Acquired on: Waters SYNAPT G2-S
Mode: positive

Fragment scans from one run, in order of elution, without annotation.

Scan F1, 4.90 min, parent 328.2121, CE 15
209.8730  1000; 209.8780  291; 210.8714  139; 210.8766  211; 226.8725  354; 227.8841  567; 251.8927  191; 284.1721  150; 314.1858  155; 328.2080  209

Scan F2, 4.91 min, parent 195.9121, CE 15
105.0727  524; 108.0553  618; 109.0630  619; 113.9624  381; 115.0539  667; 136.9350  452; 138.0685  786; 152.9522  1000; 153.0755  381; 171.1212  690

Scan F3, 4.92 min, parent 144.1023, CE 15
115.0511  250; 119.0469  299; 119.0861  253; 144.1005  1000

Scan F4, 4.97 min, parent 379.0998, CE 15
108.0786  585; 143.0870  1000; 180.0988  566; 208.1074  717; 213.1277  566; 239.1800  642; 262.1085  566; 304.2285  773; 313.3101  679; 341.9852  679

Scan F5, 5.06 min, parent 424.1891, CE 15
108.0805  72; 120.0825  40; 138.0927  39; 156.8920  47; 180.1022  1000; 181.1013  77; 210.0610  43; 251.1600  33; 251.1657  33; 299.1057  95

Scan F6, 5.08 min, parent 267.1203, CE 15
125.0976  185; 139.8325  201; 153.1938  250; 173.9982  321; 175.0750  435; 191.0089  196; 208.2425  185; 229.0532  245; 231.0732  196; 267.1189  1000

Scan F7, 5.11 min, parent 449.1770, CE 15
105.0687  91; 165.0955  99; 237.0651  93; 252.1940  102; 254.8496  99; 273.1437  96; 276.1543  331; 276.1599  281; 430.2932  115; 449.1787  1000

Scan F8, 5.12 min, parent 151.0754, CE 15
150.0921  1000

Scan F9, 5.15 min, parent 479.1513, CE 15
153.0191  302; 177.0506  190; 177.0560  204; 303.0856  215; 303.1139  395; 303.1200  1000; 304.0900  175; 304.1248  412; 377.1132  206; 479.1529  197

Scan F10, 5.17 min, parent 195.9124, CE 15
113.9604  536; 117.9354  571; 123.0941  536; 136.0483  679; 137.9609  536; 138.9642  929; 147.0459  929; 154.0797  1000; 170.9760  679

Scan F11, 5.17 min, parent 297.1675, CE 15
132.9066  1000; 148.9229  631; 148.9370  818; 156.0675  932; 168.1070  659; 174.9067  841; 192.9109  682; 196.9055  591; 227.0742  750; 259.1046  955

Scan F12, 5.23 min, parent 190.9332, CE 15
115.0539  444; 122.0898  333; 132.9048  603; 135.0455  651; 135.1225  444; 136.0485  540; 150.0480  365; 165.9012  1000; 169.9198  317; 183.8933  460

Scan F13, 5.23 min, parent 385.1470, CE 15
112.9703  680; 121.8920  460; 137.1002  840; 207.8793  480; 209.1161  1000; 224.9838  460; 255.8377  640; 260.8633  560; 295.8379  480; 350.7876  680

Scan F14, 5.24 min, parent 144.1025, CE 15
101.1792  625; 133.0852  917; 144.1023  1000

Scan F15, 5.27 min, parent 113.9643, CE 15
100.8075  659; 101.3161  523; 101.6884  500; 105.4327  1000

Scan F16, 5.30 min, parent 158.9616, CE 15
103.1749  1000; 131.0485  550

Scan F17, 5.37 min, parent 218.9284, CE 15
109.0778  711; 115.0536  533; 118.0470  600; 122.9127  556; 128.0640  1000; 130.0744  577; 131.0861  556; 170.1677  556; 183.0291  600; 212.1182  489

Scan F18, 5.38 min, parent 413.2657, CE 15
117.0688  318; 132.0827  295; 148.0015  454; 202.1246  293; 215.1082  283; 221.1294  385; 249.8380  1000; 261.8532  283; 274.0186  295; 307.8392  385

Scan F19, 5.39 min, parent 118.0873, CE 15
118.0841  1000

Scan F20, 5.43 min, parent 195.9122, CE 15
106.0383  714; 107.9497  389; 113.9410  417; 114.9494  417; 114.9593  1000; 121.0777  583; 127.9029  417; 138.9655  639; 160.0772  667; 166.0728  444

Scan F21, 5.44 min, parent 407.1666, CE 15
119.0874  407; 159.0446  317; 177.1313  375; 203.0730  346; 217.1620  404; 231.1373  1000; 235.1662  423; 236.9854  336; 307.8017  423; 316.8192  452

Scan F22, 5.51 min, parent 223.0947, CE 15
116.0611  475; 116.9336  394; 117.0690  394; 146.9177  361; 159.0893  1000; 179.9933  492; 189.8687  410; 190.9343  344; 192.8695  508; 192.9802  394

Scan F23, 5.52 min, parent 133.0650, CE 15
106.0722  1000

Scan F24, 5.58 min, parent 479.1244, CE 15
109.0313  123; 180.1052  110; 213.1346  94; 268.1282  96; 279.1799  128; 296.9135  103; 302.9363  87; 303.0902  1000; 304.0901  119; 479.1184  427

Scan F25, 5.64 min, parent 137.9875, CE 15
119.0835  1000; 121.5592  500

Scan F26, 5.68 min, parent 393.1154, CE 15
139.0623  718; 186.9008  788; 212.9774  718; 213.9944  869; 217.0792  1000; 235.2614  753; 265.0273  533; 270.3059  661; 278.2569  637; 362.7377  672

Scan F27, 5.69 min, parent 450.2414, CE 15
123.0844  433; 180.1016  361; 197.0118  371; 205.0487  495; 255.8482  474; 375.6595  412; 381.8694  567; 386.6956  392; 438.1674  464; 450.2441  1000

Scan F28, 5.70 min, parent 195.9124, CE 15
109.0336  362; 113.9612  298; 139.0377  447; 153.0688  404; 155.0828  575; 156.0842  638; 167.0725  1000; 178.0138  447

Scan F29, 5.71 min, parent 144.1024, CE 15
105.0705  879; 120.3875  731; 144.1056  1000

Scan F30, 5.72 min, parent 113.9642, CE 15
113.5191  1000

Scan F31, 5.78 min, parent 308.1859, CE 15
108.0826  65; 119.0351  107; 192.8696  109; 209.8732  1000; 210.8755  126; 211.8756  99; 213.1286  110; 227.8836  126; 250.9030  151; 294.1370  79

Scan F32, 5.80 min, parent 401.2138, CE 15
109.8685  319; 112.9903  469; 191.7859  387; 199.0221  294; 225.1839  1000; 250.1284  450; 292.9971  294; 327.7773  319; 380.8445  306; 380.9224  350

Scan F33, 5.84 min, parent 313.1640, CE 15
109.1004  663; 118.0653  688; 121.0645  562; 133.0688  675; 147.0512  675; 149.1335  1000; 157.1041  650; 169.1020  575; 209.8775  638; 213.1281  663

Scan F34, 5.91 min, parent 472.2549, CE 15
108.0812  21; 162.0947  21; 180.1014  29; 278.1730  21; 297.1731  26; 297.1986  25; 300.1562  1000; 472.2535  21

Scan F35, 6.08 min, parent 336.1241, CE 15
107.0854  445; 170.0993  246; 222.1399  272; 231.8849  226; 236.2781  246; 277.0757  332; 294.1168  226; 296.1142  246; 333.1348  246; 336.1230  1000

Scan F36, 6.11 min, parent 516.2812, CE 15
142.0796  1000; 193.0322  634; 214.1076  732; 277.1511  578; 278.1476  535; 333.0474  535; 427.7709  817; 440.2448  704; 471.1889  908; 485.7285  831

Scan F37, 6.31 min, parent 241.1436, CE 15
103.0551  532; 105.0682  518; 115.0547  982; 118.0715  428; 121.0035  1000; 128.0628  482; 159.0779  625; 164.0325  589; 173.0995  589; 181.0681  518

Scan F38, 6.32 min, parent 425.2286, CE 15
109.0281  339; 119.0493  236; 163.0434  219; 163.1474  201; 165.0531  319; 165.0567  1000; 178.0491  253; 207.1038  720; 211.0693  274; 365.1259  244

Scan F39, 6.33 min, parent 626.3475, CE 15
180.1038  627; 225.1319  554; 255.2134  804; 359.2745  751; 413.2953  514; 463.1987  896; 469.2604  857; 520.9777  554; 554.2047  620; 626.3387  1000

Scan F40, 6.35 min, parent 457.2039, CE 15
150.9964  37; 168.8507  56; 281.1728  1000; 282.1699  51; 282.1771  97; 300.3641  34; 356.3600  26; 376.1089  25; 396.9590  25; 457.2012  91

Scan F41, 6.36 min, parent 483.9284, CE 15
180.1048  104; 253.1914  110; 289.1808  141; 307.1865  260; 309.1569  116; 425.8531  90; 465.0753  94; 482.0151  222; 483.9223  365; 483.9301  1000

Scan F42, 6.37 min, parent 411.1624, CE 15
105.0720  444; 119.0843  422; 133.1009  433; 149.0993  276; 166.0827  281; 225.1661  498; 235.1309  1000; 239.1572  347; 239.1621  493; 319.2430  298

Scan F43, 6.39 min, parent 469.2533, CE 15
165.0921  898; 213.0378  630; 232.0211  575; 276.0790  712; 293.1696  1000; 295.1923  822; 312.0933  603; 346.1721  548; 372.9698  740; 410.0063  603

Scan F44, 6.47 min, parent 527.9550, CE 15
183.1223  151; 215.1426  220; 293.0897  184; 297.2211  428; 333.2460  176; 351.2146  209; 351.2539  287; 353.2280  1000; 354.2211  158; 511.2872  257

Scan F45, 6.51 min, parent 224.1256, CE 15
105.0720  423; 117.9940  330; 131.0172  385; 135.0820  570; 146.0537  363; 168.0614  308; 173.0339  1000; 181.1753  363; 182.1126  308; 210.1319  483

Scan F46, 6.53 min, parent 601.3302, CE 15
120.0793  932; 137.0962  695; 216.0701  661; 216.1610  983; 219.9412  796; 257.1566  678; 280.1364  678; 310.1999  678; 329.2508  796; 587.2445  1000

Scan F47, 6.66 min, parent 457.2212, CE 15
105.0732  321; 145.0995  421; 173.1351  369; 180.0855  510; 263.0885  336; 279.1575  322; 281.1724  371; 283.1911  693; 285.1451  1000; 352.2080  322

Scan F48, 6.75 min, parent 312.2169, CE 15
100.1213  780; 105.0705  661; 115.1065  780; 135.9157  495; 144.1022  789; 167.0130  679; 173.1316  477; 198.7964  761; 266.1005  584; 312.2204  1000

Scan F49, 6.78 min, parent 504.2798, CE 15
144.1031  30; 155.9773  28; 163.1161  29; 167.1441  24; 269.1721  42; 320.1341  29; 329.1728  1000; 330.1753  206; 341.1819  23; 504.2818  423

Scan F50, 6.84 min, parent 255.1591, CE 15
127.0553  635; 129.0685  827; 133.0648  692; 181.0770  711; 192.9091  923; 196.0775  1000; 198.1262  654; 199.1514  827; 215.1051  711; 255.1622  673

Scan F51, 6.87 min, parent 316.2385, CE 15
105.0691  715; 107.0863  820; 115.0548  806; 130.0770  720; 131.0857  792; 133.0653  917; 182.0976  1000; 206.9822  764; 225.1025  737; 227.1138  778

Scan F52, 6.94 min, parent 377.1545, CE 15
109.1028  213; 119.0874  193; 141.0696  194; 165.0920  1000; 166.0971  238; 189.0903  656; 203.1054  563; 203.1101  196; 316.9822  173; 377.1533  250

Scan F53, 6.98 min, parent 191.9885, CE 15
107.0509  643; 122.9729  427; 131.0886  595; 134.0957  571; 135.0431  1000; 143.0138  524; 152.0598  806; 175.0050  548; 179.0858  833; 189.0777  762

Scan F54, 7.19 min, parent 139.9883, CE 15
115.0554  1000

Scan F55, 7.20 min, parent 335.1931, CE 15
120.0841  535; 156.0964  604; 169.0150  655; 199.1472  1000; 214.0756  586; 225.1588  759; 247.2028  552; 265.1950  879; 278.1468  707; 302.1582  569

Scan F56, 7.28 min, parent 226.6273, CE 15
120.0869  673; 120.9941  638; 129.0684  396; 133.1003  517; 143.0844  741; 146.8381  1000; 157.0975  409; 159.1195  793; 183.1177  690; 187.0081  620

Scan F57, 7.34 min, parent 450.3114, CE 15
131.0827  842; 164.1175  631; 231.1405  579; 256.2136  1000; 286.0392  790; 309.2605  572; 310.2621  553; 320.2496  566; 335.0730  790; 356.2650  653

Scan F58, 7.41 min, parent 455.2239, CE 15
107.0871  571; 113.0578  586; 167.0008  510; 192.9711  612; 246.8960  857; 279.2302  1000; 307.9219  755; 318.8555  857; 413.1659  592; 419.0935  673

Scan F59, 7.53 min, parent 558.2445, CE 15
118.9736  280; 142.9395  348; 257.8047  357; 304.1485  280; 375.2100  917; 408.0779  464; 410.1783  348; 438.2999  1000; 439.2938  271; 448.0167  319

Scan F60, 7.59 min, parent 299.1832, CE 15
154.0769  318; 157.8902  602; 170.8727  273; 197.0824  352; 198.1855  250; 215.1386  398; 216.8880  261; 235.1291  420; 271.1642  284; 299.1823  1000

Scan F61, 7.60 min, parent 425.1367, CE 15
155.9900  582; 224.0063  527; 241.1917  509; 268.1101  527; 278.3356  1000; 326.0516  600; 341.7591  527; 352.1213  764; 359.8096  854; 377.8175  582

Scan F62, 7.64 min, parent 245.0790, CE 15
122.0725  970; 122.9753  1000; 133.0987  617; 137.9238  676; 147.9098  970; 158.0357  765; 163.9253  970; 203.0689  853; 203.1377  794; 236.8128  794

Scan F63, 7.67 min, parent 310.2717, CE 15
107.0512  634; 154.0747  873; 155.8918  526; 195.1152  1000; 209.8691  709; 210.8737  455; 223.1098  600; 227.1431  473; 250.9068  473; 271.0924  400

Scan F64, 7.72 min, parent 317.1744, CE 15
103.0561  1000; 120.0794  688; 171.0791  729; 174.9854  583; 175.1127  521; 185.0622  771; 193.8830  604; 219.2518  417; 275.1524  479; 302.1927  479

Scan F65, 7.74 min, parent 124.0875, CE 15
124.0921  1000

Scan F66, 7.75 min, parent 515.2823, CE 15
100.9713  783; 140.0654  1000; 243.2062  761; 247.0800  609; 302.8086  652; 341.2058  652; 394.1296  696; 430.1769  935; 484.2254  761; 507.7141  804

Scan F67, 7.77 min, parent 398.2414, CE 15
398.2412  1000

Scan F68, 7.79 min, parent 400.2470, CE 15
132.0461  783; 174.1386  524; 175.1145  548; 202.9863  572; 214.8278  524; 239.8349  500; 359.4423  453; 366.9123  453; 369.9621  476; 400.2527  1000

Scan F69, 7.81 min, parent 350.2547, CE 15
116.0894  333; 131.9091  308; 139.0078  256; 148.0895  265; 163.0777  598; 185.1691  1000; 205.1562  231; 231.1270  197; 278.1786  299; 317.2422  197

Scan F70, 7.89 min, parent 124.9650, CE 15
100.5829  1000

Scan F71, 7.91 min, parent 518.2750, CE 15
104.9568  193; 219.0773  142; 301.6724  151; 342.2524  159; 408.4365  219; 441.7423  185; 457.6884  129; 499.5469  176; 511.0246  133; 518.2754  1000

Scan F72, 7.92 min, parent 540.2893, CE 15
105.0704  253; 240.9175  430; 241.9915  392; 254.9001  240; 264.0641  252; 268.8521  456; 366.3222  291; 391.2755  1000; 420.8024  240; 438.0710  266

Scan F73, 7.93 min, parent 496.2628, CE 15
199.0233  354; 243.0657  431; 281.1503  1000; 321.1158  354; 322.8169  415; 325.1226  354; 342.3172  400; 363.1419  369; 411.9630  415; 428.2736  554

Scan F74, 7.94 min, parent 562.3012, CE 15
183.0978  104; 315.1784  65; 320.7941  55; 329.4024  53; 331.1751  67; 396.6673  55; 503.9043  55; 512.4246  65; 552.3043  127; 562.3047  1000

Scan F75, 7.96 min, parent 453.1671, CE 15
106.1171  577; 208.7731  598; 233.1936  682; 254.0532  577; 298.1096  598; 307.8727  545; 326.8376  608; 337.0445  514; 358.0179  524; 453.1727  1000

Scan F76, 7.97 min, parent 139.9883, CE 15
100.9560  572; 108.6096  517; 109.3795  655; 118.9675  1000

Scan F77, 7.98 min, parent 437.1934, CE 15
103.0219  146; 119.0836  252; 150.0038  226; 193.9897  156; 200.0666  1000; 303.1416  339; 332.8120  165; 346.0756  226; 410.2698  356; 437.1932  165

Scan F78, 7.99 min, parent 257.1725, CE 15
117.0703  1000; 122.9769  725; 152.9245  900; 160.1211  450; 175.8633  475; 186.1131  425; 190.1098  448; 210.0433  574; 233.0671  825; 240.0859  475

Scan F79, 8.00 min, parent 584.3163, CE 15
106.9495  645; 195.1073  479; 247.1312  729; 336.0781  583; 453.7767  1000; 508.2845  479; 544.5947  583; 551.3017  708; 554.2046  542; 584.3123  500

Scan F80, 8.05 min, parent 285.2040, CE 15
115.0529  98; 115.9664  51; 175.8654  78; 178.8956  73; 179.0008  83; 202.0724  73; 202.8568  81; 215.8863  61; 283.0718  54; 285.2024  1000

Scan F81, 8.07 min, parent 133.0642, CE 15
100.9560  869; 115.9666  731; 119.9561  769; 121.9571  1000; 124.9684  692; 127.9644  885

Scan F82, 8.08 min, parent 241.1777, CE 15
118.9755  292; 142.0682  1000; 145.0772  312; 167.0829  604; 174.8601  625; 201.1355  479; 228.0898  438

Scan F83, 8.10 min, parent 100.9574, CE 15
100.6983  790; 101.1094  1000

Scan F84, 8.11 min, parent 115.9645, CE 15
103.5281  1000

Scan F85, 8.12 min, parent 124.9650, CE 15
106.6638  1000

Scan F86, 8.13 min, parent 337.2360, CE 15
140.9617  253; 230.1610  356; 231.0831  218; 236.8171  264; 259.0178  218; 284.0591  218; 294.9910  218; 319.2281  195; 335.0541  276; 337.2371  1000

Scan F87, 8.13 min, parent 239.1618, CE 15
105.0730  329; 154.0663  343; 156.8872  205; 176.1465  329; 185.1375  1000; 200.0815  260; 200.1224  384; 210.2425  315

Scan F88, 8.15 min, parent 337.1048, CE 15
120.1110  218; 154.8238  205; 162.1385  295; 210.8551  171; 218.8369  197; 259.1295  244; 279.0026  317; 297.2362  248; 320.0678  252; 337.1060  1000

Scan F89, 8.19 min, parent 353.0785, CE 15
105.0693  833; 109.1029  896; 125.9328  579; 157.1034  729; 159.1181  1000; 169.1041  708; 193.0957  688; 247.1660  708; 281.7678  667; 325.0844  625

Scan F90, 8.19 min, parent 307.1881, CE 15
184.8699  880; 184.8852  1000; 226.9325  792; 241.1441  720; 268.9067  600

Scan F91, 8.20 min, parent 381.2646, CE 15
182.0988  1000; 184.8896  553; 208.1691  525; 218.9186  526; 238.1225  605; 253.1413  605; 269.1850  790; 282.1150  526; 312.1514  658; 341.1130  631

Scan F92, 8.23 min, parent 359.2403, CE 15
109.9788  13; 110.1464  18; 115.8966  25; 120.8422  19; 185.1156  13; 233.8958  13; 283.2001  15; 295.1067  14; 334.3813  23; 359.2401  1000

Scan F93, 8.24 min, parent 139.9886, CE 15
112.3887  420; 116.9745  740; 134.4626  1000

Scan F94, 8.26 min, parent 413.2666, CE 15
105.0682  596; 250.9720  270; 282.8796  312; 315.2372  354; 360.6979  638; 374.2814  340; 375.2777  440; 396.2152  1000; 396.2251  673; 413.2629  837

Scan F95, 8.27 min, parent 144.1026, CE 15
105.9556  1000; 144.1011  1000

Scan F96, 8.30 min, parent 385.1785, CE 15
169.0320  336; 176.0084  355; 184.8909  387; 269.2452  323; 281.3173  371; 326.7955  323; 338.7450  1000; 341.8420  403; 348.3483  339; 385.1835  468

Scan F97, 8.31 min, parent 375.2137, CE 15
159.1432  774; 168.9837  936; 215.1033  932; 233.8128  677; 250.0663  839; 264.1528  807; 302.1887  936; 313.1995  1000; 313.3010  709; 365.9270  774

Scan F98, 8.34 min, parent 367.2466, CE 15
140.9848  428; 147.0934  571; 177.0338  1000; 244.1559  357; 270.8801  976; 295.1496  833; 308.1782  452; 340.2305  452; 367.2473  405

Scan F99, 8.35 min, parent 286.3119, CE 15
114.0459  667; 124.9389  860; 125.0223  1000; 133.0841  583; 136.1144  583; 141.0746  806; 158.1302  750; 173.0392  635; 211.1133  528; 222.0712  639

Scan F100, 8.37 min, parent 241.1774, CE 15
101.0115  529; 101.9934  714; 121.8380  671; 168.0664  1000; 168.8236  757; 174.1133  872; 178.7969  557; 183.0764  614; 220.0874  571; 239.0854  657

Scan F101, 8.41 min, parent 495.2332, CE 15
117.9972  477; 144.9323  955; 187.1233  500; 281.1389  545; 315.8615  591; 329.0432  591; 364.8339  432; 417.1606  545; 455.2824  455; 495.2395  1000

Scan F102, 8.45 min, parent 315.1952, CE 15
117.0706  576; 136.1102  692; 149.0229  424; 183.1177  724; 187.1143  727; 202.1590  879; 258.1600  606; 271.1607  1000

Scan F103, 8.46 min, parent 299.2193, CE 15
117.9618  489; 157.9724  468; 167.0883  468; 169.1990  404; 178.0779  660; 184.8884  1000; 198.1035  787; 216.8860  422; 261.3152  489; 284.2200  575

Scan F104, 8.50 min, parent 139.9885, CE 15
100.9568  354; 102.1045  625; 114.1132  708; 115.0304  396; 116.9698  438; 117.9502  562; 124.9128  396; 129.0635  312; 138.0216  1000

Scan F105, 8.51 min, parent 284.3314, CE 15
116.0570  494; 123.0716  212; 168.1142  293; 176.0173  283; 197.0979  272; 200.1163  303; 215.8938  212; 224.9079  272; 277.9042  232; 284.3310  1000

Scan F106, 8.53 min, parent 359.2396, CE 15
118.0756  52; 164.8765  62; 182.0584  52; 189.1288  82; 233.0143  59; 273.8525  69; 276.8669  82; 292.7122  62; 324.1770  62; 359.2406  1000

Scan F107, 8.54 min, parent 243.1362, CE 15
112.9684  246; 156.0397  1000; 170.0830  386; 181.0003  404; 214.0355  298; 236.8573  263

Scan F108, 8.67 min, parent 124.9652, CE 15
125.0801  1000

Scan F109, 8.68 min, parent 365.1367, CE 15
113.9784  43; 131.0872  49; 176.9483  43; 183.0914  26; 262.8510  42; 264.9729  23; 365.1355  1000

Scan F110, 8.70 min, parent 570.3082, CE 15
171.8270  53; 177.9411  53; 269.8145  55; 273.0213  62; 317.0125  63; 330.0078  70; 387.4244  56; 410.9217  76; 506.0305  76; 570.3070  1000

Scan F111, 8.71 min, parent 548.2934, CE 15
185.1788  49; 194.9041  42; 331.1748  47; 336.0049  36; 361.1986  42; 386.8739  42; 391.1976  36; 429.7199  74; 526.4537  37; 548.2936  1000

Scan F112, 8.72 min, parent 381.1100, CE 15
120.8855  442; 157.0648  412; 170.9985  364; 201.9764  381; 203.1669  349; 223.0879  1000; 241.2920  428; 255.1995  778; 258.1243  381; 323.8983  540

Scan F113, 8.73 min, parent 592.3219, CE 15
299.1376  830; 300.2184  617; 385.1811  891; 402.4886  638; 419.9845  787; 453.0230  724; 455.9197  915; 507.2825  681; 551.2249  787; 551.3000  1000

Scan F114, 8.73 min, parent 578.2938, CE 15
278.1432  875; 336.8414  589; 375.0725  625; 444.8681  518; 462.2202  536; 479.2487  1000; 484.2601  679; 516.4431  857; 530.7821  804; 539.4309  696

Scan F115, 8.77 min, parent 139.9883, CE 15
129.2822  1000

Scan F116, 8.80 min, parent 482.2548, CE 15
119.9505  577; 184.8878  692; 217.9674  615; 250.8932  885; 299.1471  1000; 342.3050  961; 342.7903  885

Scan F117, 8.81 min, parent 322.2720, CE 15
118.0532  516; 125.1101  406; 160.8695  375; 165.1308  469; 174.8632  656; 182.9581  438; 184.8891  1000; 186.2192  375; 213.8955  359; 263.1827  516

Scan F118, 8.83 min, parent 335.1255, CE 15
240.2306  681; 258.2140  638; 260.8844  739; 266.1971  812; 279.3119  536; 312.7296  855; 314.8990  551; 321.0213  898; 327.8360  652; 335.1241  1000
